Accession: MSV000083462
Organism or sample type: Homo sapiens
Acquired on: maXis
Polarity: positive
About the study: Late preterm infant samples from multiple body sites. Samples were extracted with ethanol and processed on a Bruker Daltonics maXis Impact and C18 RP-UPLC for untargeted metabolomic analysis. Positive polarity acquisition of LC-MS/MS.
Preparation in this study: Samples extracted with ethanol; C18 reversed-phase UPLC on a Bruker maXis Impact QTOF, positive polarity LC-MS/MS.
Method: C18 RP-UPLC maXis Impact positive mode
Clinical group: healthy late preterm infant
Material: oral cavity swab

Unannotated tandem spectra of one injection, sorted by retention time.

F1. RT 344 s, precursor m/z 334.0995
strong (above 10% of base peak) | 149.061; 105.035; 150.065
weak (below 10%) | 215.024

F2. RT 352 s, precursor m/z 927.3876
strong (above 10% of base peak) | 927.390; 867.367; 868.373
weak (below 10%) | 807.347; 365.212; 869.366; 425.234; 747.317; 808.345; 748.328; 687.311; 305.190; 567.264; 366.216; 426.241; 119.086; 870.370; 485.261; 687.274; 613.291; 155.077; 867.263

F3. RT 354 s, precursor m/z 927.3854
strong (above 10% of base peak) | 927.389; 867.367; 868.366; 807.351
weak (below 10%) | 365.213; 808.347; 869.369; 425.235; 747.334; 687.299; 306.196; 426.237; 613.291; 366.221; 485.254; 567.267; 323.204; 627.279; 688.310; 809.364; 925.364; 810.358

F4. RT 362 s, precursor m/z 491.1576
strong (above 10% of base peak) | 334.099; 149.061; 105.034; 475.110; 371.084; 335.102
weak (below 10%) | 215.024; 389.093; 285.067; 476.114; 150.064; 267.057; 197.014

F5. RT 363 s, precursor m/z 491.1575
strong (above 10% of base peak) | 334.099; 149.061; 105.034; 475.110; 371.083; 335.102
weak (below 10%) | 215.025; 389.094; 285.066; 476.113; 150.064; 197.014; 267.056

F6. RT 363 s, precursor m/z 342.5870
strong (above 10% of base peak) | 105.034; 149.061; 163.077; 283.029; 239.003; 150.985; 212.985
weak (below 10%) | 168.996; 106.038; 195.011; 230.997; 150.064; 194.976; 265.020; 95.049

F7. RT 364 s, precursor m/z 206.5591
strong (above 10% of base peak) | 105.036; 197.014; 179.003; 150.987; 77.039; 160.990; 95.050; 168.997; 198.014
weak (below 10%) | 184.005; 117.003; 95.084

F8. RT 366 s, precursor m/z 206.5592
strong (above 10% of base peak) | 105.035; 197.013; 179.002; 150.985; 95.050; 160.994; 77.041
weak (below 10%) | 169.000

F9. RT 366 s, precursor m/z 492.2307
strong (above 10% of base peak) | 334.099; 149.061; 105.034; 475.111; 335.102; 215.024; 371.082; 285.067
weak (below 10%) | 389.093; 476.114; 267.057; 150.063; 197.013; 184.075

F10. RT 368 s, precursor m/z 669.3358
strong (above 10% of base peak) | 373.229; 391.238; 374.231; 669.336; 371.212; 355.218
weak (below 10%) | 353.200; 392.244; 353.081; 337.107; 338.110; 389.223; 375.233

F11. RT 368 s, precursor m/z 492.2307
strong (above 10% of base peak) | 334.099; 149.061; 105.034; 475.110; 215.025; 335.104; 285.066; 371.082
weak (below 10%) | 389.091; 476.112; 150.064; 267.056; 197.015; 179.002

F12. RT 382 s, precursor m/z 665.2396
strong (above 10% of base peak) | 351.122; 337.107; 352.126; 338.111

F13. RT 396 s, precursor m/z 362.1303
strong (above 10% of base peak) | 105.034; 163.077; 215.024
weak (below 10%) | 164.079; 197.014; 106.038; 179.003

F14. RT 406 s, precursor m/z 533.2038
strong (above 10% of base peak) | 163.077; 105.034; 503.141; 362.130; 399.114; 301.111; 521.151; 504.144; 381.103; 215.024; 164.080; 400.118
weak (below 10%) | 363.134; 197.013; 106.037; 522.154; 149.061; 179.003; 319.050; 505.147

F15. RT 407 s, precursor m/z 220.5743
strong (above 10% of base peak) | 105.035; 215.024; 197.013; 179.003; 150.985; 160.993; 168.996; 95.049
weak (below 10%) | 77.039; 106.039; 180.007; 217.027; 216.027; 212.988

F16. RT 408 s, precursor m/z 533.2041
strong (above 10% of base peak) | 163.077; 503.141; 105.034; 362.130; 399.113; 521.150; 301.112; 504.143; 381.103; 400.117; 164.080; 215.023; 363.133; 522.154
weak (below 10%) | 319.050; 197.014; 106.038; 149.061; 505.146; 261.080; 249.097; 179.003

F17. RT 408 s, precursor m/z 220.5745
strong (above 10% of base peak) | 105.035; 215.024; 197.014; 179.003; 150.986; 168.995; 160.992
weak (below 10%) | 77.039; 95.051; 106.039; 216.026; 198.014; 148.991

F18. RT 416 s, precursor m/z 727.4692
strong (above 10% of base peak) | 727.460; 133.090
weak (below 10%) | 247.214; 724.452; 89.063; 177.119; 291.242; 724.953; 121.069; 144.082; 725.458; 166.097; 165.097; 124.085; 407.218; 451.245; 102.071; 188.110; 495.271; 87.047; 146.100; 147.085

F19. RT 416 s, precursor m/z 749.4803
strong (above 10% of base peak) | 749.474; 133.091
weak (below 10%) | 247.214; 177.118; 746.970; 291.242; 746.466; 89.063; 166.096; 747.478; 144.082; 121.069; 451.245; 165.097; 407.216; 495.274; 146.100; 221.146; 188.110; 124.085; 147.086; 155.105

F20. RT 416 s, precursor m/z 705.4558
strong (above 10% of base peak) | 705.447; 365.149; 133.091
weak (below 10%) | 702.437; 247.215; 89.063; 702.941; 291.243; 177.118; 366.152; 121.069; 165.096; 451.245; 124.085; 144.082; 703.448; 166.096; 407.218; 495.271; 102.071; 147.085; 221.146

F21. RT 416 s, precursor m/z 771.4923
strong (above 10% of base peak) | 771.488; 133.091
weak (below 10%) | 247.214; 177.118; 291.242; 89.063; 768.478; 768.986; 144.082; 166.097; 769.496; 451.245; 121.069; 407.218; 165.097; 188.110; 221.147; 495.273; 147.086; 85.104; 292.245; 248.219

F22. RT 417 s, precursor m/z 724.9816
strong (above 10% of base peak) | 133.091; 247.214; 89.063; 177.118; 291.242; 144.082; 166.096; 121.069; 407.217; 451.243; 165.097; 221.147; 102.072; 495.271; 147.086; 188.110; 124.085; 155.105; 248.218; 292.246; 146.099
weak (below 10%) | 365.150

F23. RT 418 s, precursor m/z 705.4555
strong (above 10% of base peak) | 705.451; 365.150; 133.091
weak (below 10%) | 702.441; 247.216; 702.944; 89.063; 177.119; 291.244; 144.083; 703.447; 121.069; 366.154; 451.246; 166.098; 407.220; 124.086; 165.097; 147.087; 102.072; 495.273; 188.111

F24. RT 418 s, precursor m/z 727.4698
strong (above 10% of base peak) | 727.464; 133.091
weak (below 10%) | 724.454; 89.063; 247.216; 724.956; 177.119; 291.244; 144.083; 725.466; 407.221; 166.097; 451.247; 188.111; 121.069; 495.272; 147.087; 221.148; 165.097; 124.086; 725.964; 85.104

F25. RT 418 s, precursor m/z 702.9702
strong (above 10% of base peak) | 133.091; 365.150; 247.215; 89.063; 177.119; 291.244; 121.069; 144.083; 166.097; 451.247; 407.221; 165.098; 495.277; 221.147; 188.111; 124.086; 147.086; 149.102; 248.218; 85.104; 102.073; 292.248

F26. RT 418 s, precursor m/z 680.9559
strong (above 10% of base peak) | 365.151; 133.091; 337.118; 247.216; 177.119; 291.243; 89.063; 366.153; 144.083; 121.070; 451.246; 166.097; 407.220; 147.086
weak (below 10%) | 165.098; 338.122; 495.276; 124.086; 188.110; 87.048; 221.147; 149.102

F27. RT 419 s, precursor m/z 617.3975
strong (above 10% of base peak) | 617.393; 614.384
weak (below 10%) | 614.885; 133.091; 247.215; 540.025; 89.063; 121.069; 177.119; 615.389; 291.243; 451.246; 144.083; 165.097; 478.006; 558.038; 147.086; 166.097; 495.274; 407.218; 124.086; 102.072

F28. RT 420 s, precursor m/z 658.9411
strong (above 10% of base peak) | 133.091; 247.215; 177.119; 365.150; 89.063; 291.243; 121.070; 144.083; 451.247; 166.098; 407.217; 147.086; 495.274; 165.097; 188.111; 149.102; 221.147; 248.219; 102.071; 124.086; 363.191; 366.152

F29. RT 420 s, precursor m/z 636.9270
strong (above 10% of base peak) | 133.091; 247.215; 177.119; 89.063; 291.242; 337.118; 144.083; 121.069; 451.246; 165.097; 407.220; 166.097; 147.086; 495.274; 633.441; 188.111; 102.071; 338.121; 634.446; 221.147; 248.219; 149.102

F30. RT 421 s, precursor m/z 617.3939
strong (above 10% of base peak) | 617.391; 319.235; 614.381
weak (below 10%) | 540.024; 133.090; 614.884; 89.062; 247.214; 121.069; 615.386; 177.119; 558.034; 478.004; 320.237; 291.242; 476.011; 144.083; 147.085; 451.244; 407.219; 393.983; 166.096

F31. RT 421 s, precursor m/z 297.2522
strong (above 10% of base peak) | 169.128; 95.089; 155.149; 81.073; 109.105; 135.121
weak (below 10%) | 170.132; 279.241; 107.090; 121.105; 93.073; 123.121; 83.088; 127.115; 251.246; 91.057; 79.057; 145.106; 153.133; 131.090; 67.057

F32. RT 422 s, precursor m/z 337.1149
strong (above 10% of base peak) | 337.115
weak (below 10%) | 335.200; 105.037; 95.088; 150.070; 215.023; 273.138; 179.005

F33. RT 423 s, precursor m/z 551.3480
strong (above 10% of base peak) | 551.348; 548.339
weak (below 10%) | 548.840; 133.090; 549.340; 89.063; 247.212; 121.069; 177.117; 407.219; 451.245; 549.673; 495.275; 291.244; 144.082; 85.104; 102.072; 147.084; 165.096; 188.109; 149.102; 135.084

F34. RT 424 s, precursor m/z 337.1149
strong (above 10% of base peak) | 337.114; 183.142; 105.036; 335.197
weak (below 10%) | 179.006; 197.021; 149.067; 251.246; 189.048; 215.029; 203.060

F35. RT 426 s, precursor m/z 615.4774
strong (above 10% of base peak) | 319.234; 320.238

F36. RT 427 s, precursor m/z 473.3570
strong (above 10% of base peak) | 473.359
weak (below 10%) | 427.332; 381.328; 340.290; 371.223; 428.335; 133.090; 325.167; 471.314; 105.036; 89.063; 353.211; 273.110; 339.280; 455.330; 354.213; 149.064; 470.256; 409.319; 276.106; 325.671; 335.196

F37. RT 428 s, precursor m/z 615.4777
strong (above 10% of base peak) | 319.234; 320.237
weak (below 10%) | 133.089; 89.062

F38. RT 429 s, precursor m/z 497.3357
strong (above 10% of base peak) | 497.336; 494.327; 494.825; 495.329; 89.062
weak (below 10%) | 133.091; 241.224; 177.118; 477.313; 251.087; 85.104; 371.222; 144.080; 71.089; 433.203; 277.106; 333.204; 365.165; 87.047; 419.237; 495.821; 375.212

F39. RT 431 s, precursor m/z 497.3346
strong (above 10% of base peak) | 497.335; 494.327; 494.828
weak (below 10%) | 495.330; 133.090; 89.063; 177.118; 241.224; 289.171; 144.082; 472.314; 166.094; 495.824; 333.202; 105.038; 331.176; 251.089; 131.074; 73.032; 472.816; 134.093; 277.105

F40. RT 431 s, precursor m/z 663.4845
strong (above 10% of base peak) | 663.484; 365.147
weak (below 10%) | 661.467; 366.151; 133.091; 369.185; 89.063; 661.919; 177.115

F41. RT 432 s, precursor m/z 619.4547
strong (above 10% of base peak) | 619.456; 540.020
weak (below 10%) | 617.441; 558.031; 478.002; 476.006; 393.982; 455.999; 415.982; 413.987; 320.236; 319.234; 541.023; 331.961; 351.968; 290.936; 457.996; 353.962; 329.970

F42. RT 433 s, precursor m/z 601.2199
strong (above 10% of base peak) | 601.221; 381.105; 233.085; 479.180
weak (below 10%) | 382.107; 480.185; 133.090; 599.375; 89.063; 234.087; 261.118; 177.117; 163.078; 149.064; 365.144; 481.186; 409.135

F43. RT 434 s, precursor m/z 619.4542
strong (above 10% of base peak) | 619.455; 540.019
weak (below 10%) | 617.438; 478.002; 558.031; 476.006; 456.000; 393.979; 413.987; 415.982; 351.968; 331.963; 541.024; 289.951; 457.994

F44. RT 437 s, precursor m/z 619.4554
strong (above 10% of base peak) | 619.456
weak (below 10%) | 540.020; 478.001; 558.031; 476.005; 393.980; 455.999; 617.441; 415.984; 413.987; 541.024

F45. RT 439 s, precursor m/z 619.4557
strong (above 10% of base peak) | 619.456
weak (below 10%) | 540.020; 478.001; 558.030; 476.006; 393.982; 456.000

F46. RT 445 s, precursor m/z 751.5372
strong (above 10% of base peak) | 751.537

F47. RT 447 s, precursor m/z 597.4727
strong (above 10% of base peak) | 133.089; 89.062; 177.117; 384.256; 85.104; 183.216
weak (below 10%) | 415.264; 127.150; 99.119; 221.144; 113.136; 117.093; 178.123; 141.169; 134.092; 175.101; 271.270; 563.343; 227.245; 71.088

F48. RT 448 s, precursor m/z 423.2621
strong (above 10% of base peak) | 180.995; 152.999; 162.984; 199.006; 134.988
weak (below 10%) | 181.998; 237.059

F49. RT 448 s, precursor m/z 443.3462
strong (above 10% of base peak) | 443.346
weak (below 10%) | 389.181; 315.105; 179.073; 259.042; 333.117; 343.173; 177.033; 371.170; 180.994; 287.110; 390.185; 277.052

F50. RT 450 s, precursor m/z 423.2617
strong (above 10% of base peak) | 180.995; 152.999; 162.984; 199.006; 134.988
weak (below 10%) | 237.059; 181.998

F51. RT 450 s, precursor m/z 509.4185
strong (above 10% of base peak) | 133.089; 89.062; 296.200; 177.116; 296.701; 507.322; 85.103
weak (below 10%) | 327.208; 71.088; 183.216; 134.094; 274.188; 283.184; 475.283; 195.126; 90.066; 97.103; 221.146; 441.165; 180.997

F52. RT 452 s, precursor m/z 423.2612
strong (above 10% of base peak) | 180.995; 152.999; 162.984; 199.005
weak (below 10%) | 134.988; 89.062; 133.089; 237.058

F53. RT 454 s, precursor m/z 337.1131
strong (above 10% of base peak) | 337.113; 207.059; 251.087; 233.074; 277.101; 249.124
weak (below 10%) | 161.068; 163.034; 183.081; 318.215; 321.132; 252.182; 197.014; 149.065; 89.062; 275.202; 95.089; 225.074

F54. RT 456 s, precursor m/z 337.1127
strong (above 10% of base peak) | 337.112; 105.037
weak (below 10%) | 161.068; 251.086; 321.134; 277.100; 249.124

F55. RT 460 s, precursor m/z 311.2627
strong (above 10% of base peak) | 149.063; 105.036; 311.264

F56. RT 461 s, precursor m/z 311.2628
strong (above 10% of base peak) | 149.063; 105.036; 311.262
weak (below 10%) | 303.193

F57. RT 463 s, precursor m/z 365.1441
strong (above 10% of base peak) | 365.143
weak (below 10%) | 243.110; 105.035; 299.139

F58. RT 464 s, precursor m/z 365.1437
strong (above 10% of base peak) | 365.144
weak (below 10%) | 243.105; 105.037; 215.028; 151.101; 251.058; 319.163; 159.006

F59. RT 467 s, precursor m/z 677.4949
strong (above 10% of base peak) | 677.495; 365.144; 337.112; 366.148
weak (below 10%) | 338.114

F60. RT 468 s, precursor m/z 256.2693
strong (above 10% of base peak) | 256.269; 102.094
weak (below 10%) | 88.078; 116.106; 74.061; 130.122

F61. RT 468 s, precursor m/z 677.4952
strong (above 10% of base peak) | 677.494; 365.143; 337.111; 366.147
weak (below 10%) | 338.114

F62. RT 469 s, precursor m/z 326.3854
strong (above 10% of base peak) | 326.385; 186.226
weak (below 10%) | 187.228; 184.209; 97.106

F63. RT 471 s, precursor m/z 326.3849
strong (above 10% of base peak) | 326.386; 186.226
weak (below 10%) | 187.228; 184.210
